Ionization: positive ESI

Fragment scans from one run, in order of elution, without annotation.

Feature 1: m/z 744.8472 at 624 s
<mass>744.8419 742.5293 741.7830 738.5155 677.4979 638.9438 494.1236 327.1400 315.2037 305.8693 300.3051 285.1528 217.1069 215.1755</mass>
<height>100 8 6 8 5 5 6 5 6 6 5 6 5 6</height>

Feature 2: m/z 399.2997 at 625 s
<mass>397.3120 397.2817 377.9986 367.9916 359.9816 354.9977 321.2329 179.9894 161.9756 132.0893 123.0485 119.9545 117.0387 115.9634</mass>
<height>48 42 100 53 33 33 33 37 31 44 34 41 31 47</height>

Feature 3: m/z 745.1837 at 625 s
<mass>745.1736 743.5410 743.1892 742.5228 711.7885 681.5008 573.4029 561.3585 482.1605 438.2809 425.2172 361.3336 271.7124 151.1340</mass>
<height>100 20 13 21 14 13 17 17 14 16 13 15 13 16</height>

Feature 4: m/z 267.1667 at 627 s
<mass>250.1163 249.1362 247.8712 237.8991 206.1120 169.0864 143.0859</mass>
<height>55 100 55 64 50 40 86</height>

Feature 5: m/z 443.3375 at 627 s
<mass>443.3380 441.3469 441.2175 311.1528 307.1540 275.0889 253.1024 251.1198 204.0668 193.0657 181.0480 134.9968 106.9645 89.0613</mass>
<height>100 5 7 9 7 6 6 11 5 6 6 6 5 7</height>

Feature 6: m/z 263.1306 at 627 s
<mass>261.2055 261.1281 261.0627 234.9005 233.9109 230.8627 165.1432 164.0892</mass>
<height>7 100 6 8 11 10 10 9</height>

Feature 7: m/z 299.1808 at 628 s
<mass>299.1803 297.2341 278.8926 273.1823 263.1471 258.1770 242.1049 193.9907 189.0881 188.1210 184.8889 183.1001 129.0036 123.0410</mass>
<height>100 12 6 5 5 4 4 5 5 3 3 4 4 4</height>

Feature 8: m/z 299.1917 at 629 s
<mass>283.1701 253.1795 252.8681 243.8716 240.1520 235.0281 231.1329 227.0548 226.1057 175.1164 133.0915 117.9626 90.9758 81.0731</mass>
<height>59 50 52 55 45 50 45 73 48 84 80 48 100 61</height>

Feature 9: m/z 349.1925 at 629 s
<mass>347.2490 347.1591 291.1816 281.3429 280.9644 279.8440 237.1099 236.9253 223.0966 209.0841 184.9798 177.0915 170.9973 82.9447</mass>
<height>67 80 70 77 63 63 70 73 67 67 73 67 67 100</height>

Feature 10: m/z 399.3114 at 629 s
<mass>397.3238 397.2894 397.1879 367.9879 329.1595 305.0695 273.0294 217.0782 212.9153 203.1783 162.0508 127.0868 117.9583 115.9655</mass>
<height>43 51 58 51 33 33 31 32 35 40 36 35 42 100</height>
